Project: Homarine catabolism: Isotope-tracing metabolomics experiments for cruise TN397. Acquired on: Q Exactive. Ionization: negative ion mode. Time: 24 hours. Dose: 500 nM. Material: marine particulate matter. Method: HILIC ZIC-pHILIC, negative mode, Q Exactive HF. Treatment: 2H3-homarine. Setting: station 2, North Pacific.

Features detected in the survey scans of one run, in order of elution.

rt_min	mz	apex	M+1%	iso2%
6.30	136.039	3.3e5	-	-
6.30	114.935	2.4e5	-	-
6.30	336.079	9.7e4	-	-
6.30	137.071	4.5e4	-	-
6.31	79.956	3.2e5	-	-
6.31	106.980	2.9e5	-	-
6.31	137.046	6.7e4	-	-
6.33	87.044	4.6e5	-	-
6.33	61.998	1.6e5	-	-
6.33	158.046	1.2e5	-	-
6.33	95.068	1.0e5	-	-
6.33	199.073	6.2e4	-	-
6.33	147.030	4.6e4	-	-
6.34	173.046	8.8e4	-	-
6.34	204.089	6.7e4	-	-
6.34	96.044	5.0e4	-	-
6.36	125.990	1.6e5	-	-
6.38	129.055	5.1e4	-	-
6.38	84.044	5.0e4	-	-
6.38	117.045	4.7e4	-	-
6.39	150.066	4.4e5	-	-
6.39	138.066	4.1e5	-	-
6.39	96.056	3.9e5	-	-
6.39	108.019	3.7e5	-	-
6.39	86.024	3.4e5	-	-
6.39	98.024	3.1e5	-	-
6.39	177.078	2.8e5	-	-
6.39	149.046	2.8e5	-	-
6.39	175.062	2.8e5	-	-
6.39	84.019	2.6e5	-	-
6.39	98.035	2.4e5	-	-
6.39	104.024	2.3e5	-	-
6.39	144.056	2.0e5	-	-
6.39	148.062	2.0e5	-	-
6.39	173.083	1.9e5	-	-
6.39	160.062	1.9e5	-	-
6.39	125.035	1.9e5	-	-
6.39	123.067	1.8e5	-	-
6.39	152.046	1.5e5	-	-
6.39	140.046	1.5e5	-	-
6.39	94.040	1.4e5	-	-
6.39	120.019	1.4e5	-	-
6.39	188.093	1.3e5	-	-
6.39	84.027	1.3e5	-	-
6.39	94.004	1.3e5	-	-
6.39	151.062	1.2e5	-	-
6.39	174.078	1.2e5	-	-
6.39	85.040	1.1e5	-	-
6.39	201.078	1.0e5	-	-
6.39	80.024	1.0e5	-	-
6.39	213.073	9.9e4	-	-
6.39	139.050	9.9e4	-	-
6.39	191.093	9.1e4	-	-
6.39	187.073	8.6e4	-	-
6.39	193.073	7.8e4	-	-
6.39	125.071	7.8e4	-	-
6.39	183.067	7.2e4	-	-
6.39	122.071	7.0e4	-	-
6.39	215.009	5.9e4	-	-
6.39	100.003	5.3e4	-	-
6.39	126.030	5.2e4	-	-
6.40	164.082	8.3e4	-	-
6.43	134.059	5.7e4	-	-
6.45	159.029	1.8e5	-	-
6.48	124.070	4.1e4	-	-
6.49	103.039	6.1e4	-	-
6.49	129.018	5.0e4	-	-
6.51	196.062	5.2e4	-	-
6.51	150.016	4.9e4	-	-
6.52	111.019	4.0e5	-	-
6.52	61.036	1.3e5	-	-
6.52	138.030	7.9e4	-	-
6.52	61.005	7.1e4	-	-
6.52	115.050	6.3e4	-	-
6.52	112.039	5.6e4	-	-
6.52	238.128	5.0e4	-	-
6.52	93.000	4.6e4	-	-
6.54	129.038	3.5e5	-	-
6.54	164.082	6.5e4	-	-
6.54	141.030	6.1e4	-	-
6.55	174.067	5.9e4	-	-
6.55	155.035	5.0e4	-	-
6.58	243.062	2.8e5	-	-
6.58	199.170	6.2e4	-	-
6.60	369.061	2.6e5	-	-
6.60	89.023	2.2e5	-	-
6.63	93.020	8.1e4	-	-
6.65	68.024	7.7e4	-	-
6.65	84.044	5.4e4	-	-
6.65	80.024	5.1e4	-	-
6.68	249.178	6.2e4	-	-
6.68	212.236	5.6e4	-	-
6.68	244.066	4.1e4	-	-
6.69	248.766	8.8e4	-	-
6.69	211.912	7.7e4	-	-
6.69	61.969	5.6e4	-	-
6.69	94.931	5.6e4	-	-
6.69	93.000	5.1e4	-	-
6.71	125.063	5.3e4	-	-
6.71	124.917	5.3e4	-	-
6.72	169.098	2.1e5	-	-
6.72	82.960	7.6e4	-	-
6.72	93.045	6.0e4	-	-
6.72	77.968	5.7e4	-	-
6.72	123.019	5.5e4	-	-
6.72	124.071	5.5e4	-	-
6.72	164.046	4.9e4	-	-
6.74	210.059	1.7e5	-	-
6.74	117.020	8.3e4	-	-
6.74	115.029	6.1e4	-	-
6.74	228.070	5.1e4	-	-
6.74	154.061	5.0e4	-	-
6.74	187.073	3.8e4	-	-
6.75	93.028	5.2e4	-	-
6.75	226.945	4.6e4	-	-
6.75	95.028	4.5e4	-	-
6.77	109.005	1.0e5	-	-
6.78	110.043	7.5e4	-	-
6.78	239.140	7.2e4	-	-
6.78	146.046	5.2e4	-	-
6.78	112.051	4.3e4	-	-
6.80	183.067	7.0e4	-	-
6.80	225.089	6.1e4	-	-
6.80	210.078	5.1e4	-	-
6.80	169.051	4.0e4	-	-
6.84	61.115	2.4e5	-	-
6.84	156.056	4.2e4	-	-
6.86	76.003	1.0e5	-	-
6.86	119.034	8.8e4	-	-
6.86	171.138	6.7e4	-	-
6.86	140.046	6.2e4	-	-
6.86	191.093	5.2e4	-	-
6.87	76.987	3.2e5	-	-
6.87	66.008	2.8e5	-	-
6.87	214.080	1.1e5	-	-
6.89	112.014	4.3e4	-	-
6.89	93.000	4.2e4	-	-
6.90	165.019	7.6e4	-	-
6.90	248.766	5.6e4	-	-
6.90	239.113	5.3e4	-	-
6.92	135.030	2.9e5	-	-
6.92	148.043	2.0e5	-	-
6.93	298.957	1.8e5	-	-
6.93	151.062	4.3e4	-	-
6.93	139.058	4.1e4	-	-
6.98	61.036	1.1e5	-	-
6.98	336.328	4.3e4	-	-
6.99	87.044	4.8e5	-	-
6.99	94.931	6.3e4	-	-
6.99	272.972	6.0e4	-	-
6.99	293.176	5.8e4	-	-
6.99	122.975	5.7e4	-	-
6.99	211.912	5.6e4	-	-
6.99	221.154	4.9e4	-	-
6.99	339.904	4.8e4	-	-
6.99	215.009	4.7e4	-	-
7.01	76.003	1.1e5	-	-
7.01	100.003	5.4e4	-	-
7.01	95.060	4.8e4	-	-
7.02	172.957	2.1e5	-	-
7.02	238.128	4.6e4	-	-
7.04	129.055	5.7e4	-	-
7.04	93.019	3.8e4	-	-
7.06	87.008	1.2e5	-	-
7.06	174.078	6.6e4	-	-
7.06	146.045	4.0e4	-	-
7.07	74.993	4.7e4	-	-
7.09	158.072	4.6e4	-	-
7.12	61.001	3.1e5	-	-
7.12	76.987	2.4e5	-	-
7.12	61.043	5.1e4	-	-
7.13	72.008	1.1e5	-	-
7.13	140.046	6.9e4	-	-
7.13	154.947	6.8e4	-	-
7.13	85.040	6.3e4	-	-
7.13	173.046	4.8e4	-	-
7.13	302.001	4.8e4	-	-
7.15	122.035	2.6e5	-	-
7.15	99.019	2.0e5	-	-
7.16	164.046	5.4e4	-	-
7.16	156.056	4.6e4	-	-
7.16	150.016	4.5e4	-	-
7.16	165.077	4.1e4	-	-
7.16	112.039	3.9e4	-	-
7.18	162.041	1.9e5	-	-
7.18	164.082	6.0e4	-	-
7.18	131.090	5.2e4	-	-
7.18	120.019	5.2e4	-	-
7.18	151.039	4.4e4	-	-
7.18	112.014	4.1e4	-	-
7.19	104.024	9.7e4	-	-
7.19	152.046	6.6e4	-	-
7.19	139.050	5.9e4	-	-
7.19	123.019	4.9e4	-	-
7.19	84.044	4.7e4	-	-
7.19	109.051	4.6e4	-	-
7.19	94.040	4.1e4	-	-
7.22	161.083	7.8e4	-	-
7.22	190.073	6.8e4	-	-
7.22	158.046	5.7e4	-	-
7.22	191.093	4.9e4	-	-
7.22	221.154	3.9e4	-	-
7.24	122.035	1.8e5	-	-
7.24	216.089	4.4e4	-	-
7.25	214.080	9.2e4	-	-
7.27	226.083	6.9e4	-	-
7.28	93.033	2.8e5	-	-
7.28	138.030	5.9e4	-	-
7.31	95.028	4.8e4	-	-
7.33	213.073	1.1e5	-	-
7.33	226.944	4.7e4	-	-
7.34	61.115	2.7e5	-	-
7.34	222.765	1.3e5	-	-
7.36	248.766	6.0e4	-	-
7.36	207.961	5.7e4	-	-
7.36	171.138	5.7e4	-	-
7.39	114.019	1.3e5	-	-
7.39	77.968	6.5e4	-	-
7.39	117.019	6.0e4	-	-
7.40	82.960	7.3e4	-	-
7.40	199.170	6.2e4	-	-
7.40	103.039	5.9e4	-	-
7.40	124.076	4.2e4	-	-
7.42	168.049	1.3e5	-	-
7.42	214.080	9.8e4	-	-
7.42	98.035	5.4e4	-	-
7.43	122.035	2.8e5	-	-
7.43	471.944	1.1e5	-	-
7.43	76.003	9.6e4	-	-
7.43	107.037	8.2e4	-	-
7.43	187.062	6.9e4	-	-
7.43	119.060	6.5e4	-	-
7.43	170.996	6.3e4	-	-
7.43	96.911	6.0e4	-	-
7.45	73.016	8.9e4	-	-
7.45	120.019	6.1e4	-	-
7.45	161.082	5.7e4	-	-
7.45	137.046	5.0e4	-	-
7.46	96.976	4.9e5	-	-
7.46	301.889	9.7e4	-	-
7.46	299.686	7.5e4	-	-
7.46	136.947	6.7e4	-	-
7.48	301.683	2.2e5	-	-
7.48	203.082	1.5e5	-	-
7.48	185.022	7.4e4	-	-
7.48	392.820	5.8e4	-	-
7.49	91.021	2.6e5	-	-
7.51	237.909	4.4e5	-	-
7.51	87.019	8.2e4	-	-
7.51	61.005	8.0e4	-	-
7.53	157.011	8.2e4	-	-
7.53	248.766	5.6e4	-	-
7.54	80.877	2.0e5	-	-
7.54	78.881	1.7e5	-	-
7.54	138.022	7.2e4	-	-
7.56	180.841	1.7e5	-	-
7.56	80.954	1.6e5	-	-
7.56	78.954	1.4e5	-	-
7.57	81.045	3.8e5	-	-
7.57	66.009	3.1e5	-	-
7.57	90.009	2.3e5	-	-
7.57	61.036	1.7e5	-	-
7.57	67.029	1.2e5	-	-
7.59	155.082	9.3e4	-	-
7.59	78.905	8.6e4	-	-
7.59	226.943	7.1e4	-	-
7.60	76.987	2.7e5	-	-
7.60	91.039	7.7e4	-	-
7.62	117.091	8.6e4	-	-
7.62	224.762	6.6e4	-	-
7.64	198.078	1.0e5	-	-
7.65	61.017	3.9e5	-	-
7.65	63.999	1.1e5	-	-
7.67	80.929	8.9e4	-	-
7.67	158.844	7.1e4	-	-
7.67	73.016	6.0e4	-	-
7.68	189.078	9.9e4	-	-
7.68	95.975	9.6e4	-	-
7.68	162.078	8.2e4	-	-
7.70	92.049	1.6e5	-	-
7.70	160.842	1.1e5	-	-
7.70	184.822	1.0e5	-	-
7.70	180.826	9.3e4	-	-
7.71	61.005	1.2e5	-	-
7.71	152.001	9.9e4	-	-
7.71	290.007	8.9e4	-	-
7.73	305.679	1.5e5	-	-
7.73	80.903	9.4e4	-	-
7.73	78.905	9.1e4	-	-
7.73	392.819	8.3e4	-	-
7.74	182.824	1.9e5	-	-
7.74	61.037	1.2e5	-	-
7.74	292.005	1.1e5	-	-
7.74	174.906	9.0e4	-	-
7.74	80.955	8.0e4	-	-
7.76	84.019	9.6e4	-	-
7.76	176.904	8.9e4	-	-
7.76	78.955	7.5e4	-	-
7.77	178.844	1.3e5	-	-
7.77	214.081	1.3e5	-	-
7.77	96.008	7.0e4	-	-
7.77	218.896	7.0e4	-	-
7.79	303.681	2.4e5	-	-
7.79	138.019	9.2e4	-	-
7.79	211.912	6.8e4	-	-
7.79	135.970	6.6e4	-	-
7.79	96.911	6.4e4	-	-
7.79	248.766	6.0e4	-	-
7.82	301.889	8.8e4	-	-
7.82	154.087	8.6e4	-	-
7.82	135.055	8.4e4	-	-
7.82	161.046	8.2e4	-	-
7.82	133.040	8.0e4	-	-
7.83	303.887	1.5e5	-	-
7.83	79.956	7.6e4	-	-
7.83	199.170	5.2e4	-	-
7.86	167.057	1.8e5	-	-
7.88	152.995	3.5e5	-	-
7.90	61.027	1.3e5	-	-
7.90	138.030	7.1e4	-	-
7.90	80.930	6.9e4	-	-
7.92	116.927	7.3e4	-	-
7.92	279.920	6.2e4	-	-
7.94	277.922	1.3e5	-	-
7.94	136.947	6.7e4	-	-
7.95	102.055	2.7e5	-	-
7.95	195.997	1.7e5	-	-
7.95	138.022	9.0e4	-	-
7.95	87.019	8.8e4	-	-
7.95	290.007	8.1e4	-	-
7.95	173.092	6.6e4	-	-
7.95	268.077	4.9e4	-	-
7.95	116.933	4.6e4	-	-
7.97	197.995	1.6e5	-	-
7.97	109.941	1.1e5	-	-
7.97	337.906	7.3e4	-	-
7.97	61.010	5.9e4	-	-
7.98	101.035	6.6e4	-	-
7.98	124.078	4.3e4	-	-
8.00	139.937	1.1e5	-	-
8.00	80.877	1.1e5	-	-
8.00	78.881	1.0e5	-	-
8.00	107.037	6.9e4	-	-
8.00	144.975	6.2e4	-	-
8.01	77.968	6.8e4	-	-
8.01	130.086	4.3e4	-	-
8.03	122.035	1.7e5	-	-
8.03	88.039	8.6e4	-	-
8.03	215.009	4.7e4	-	-
8.04	202.073	6.8e4	-	-
8.04	108.039	5.3e4	-	-
8.04	73.016	4.8e4	-	-
8.06	159.067	2.0e5	-	-
8.06	98.035	6.8e4	-	-
8.06	92.032	6.3e4	-	-
8.06	152.046	5.0e4	-	-
8.07	135.030	1.0e5	-	-
8.07	117.074	9.5e4	-	-
8.07	112.014	7.0e4	-	-
8.07	78.954	7.0e4	-	-
8.09	162.067	1.4e5	-	-
8.09	146.035	9.4e4	-	-
8.09	158.046	5.5e4	-	-
8.10	90.970	1.2e5	-	-
8.10	72.008	7.4e4	-	-
8.10	91.039	7.2e4	-	-
8.12	267.074	5.0e5	15	-
8.12	266.090	1.8e5	-	-
8.12	135.055	7.2e4	-	-
8.13	93.033	2.8e5	-	-
8.13	61.037	9.6e4	-	-
8.13	95.975	8.8e4	-	-
8.13	171.138	4.9e4	-	-
8.13	129.055	4.8e4	-	-
8.15	105.018	5.0e4	-	-
8.16	133.040	9.5e4	-	-
8.16	74.993	9.0e4	-	-
8.16	140.046	6.3e4	-	-
8.16	84.027	6.0e4	-	-
8.16	85.040	5.5e4	-	-
8.18	72.992	7.3e4	-	-
8.20	94.029	8.1e4	-	-
8.20	225.089	5.5e4	-	-
8.20	133.059	5.4e4	-	-
8.20	259.732	4.7e4	-	-
8.20	257.734	4.7e4	-	-
8.20	292.005	4.5e4	-	-
8.20	228.070	3.9e4	-	-
8.21	176.904	1.1e5	-	-
8.23	78.966	6.3e4	-	-
8.23	182.824	5.5e4	-	-
8.24	101.060	2.4e5	-	-
8.24	135.970	7.1e4	-	-
8.24	178.815	4.9e4	-	-
8.24	253.884	4.8e4	-	-
8.24	255.882	4.8e4	-	-
8.28	76.987	4.0e5	-	-
8.28	171.067	2.4e5	-	-
8.28	135.067	1.0e5	-	-
8.28	119.060	7.9e4	-	-
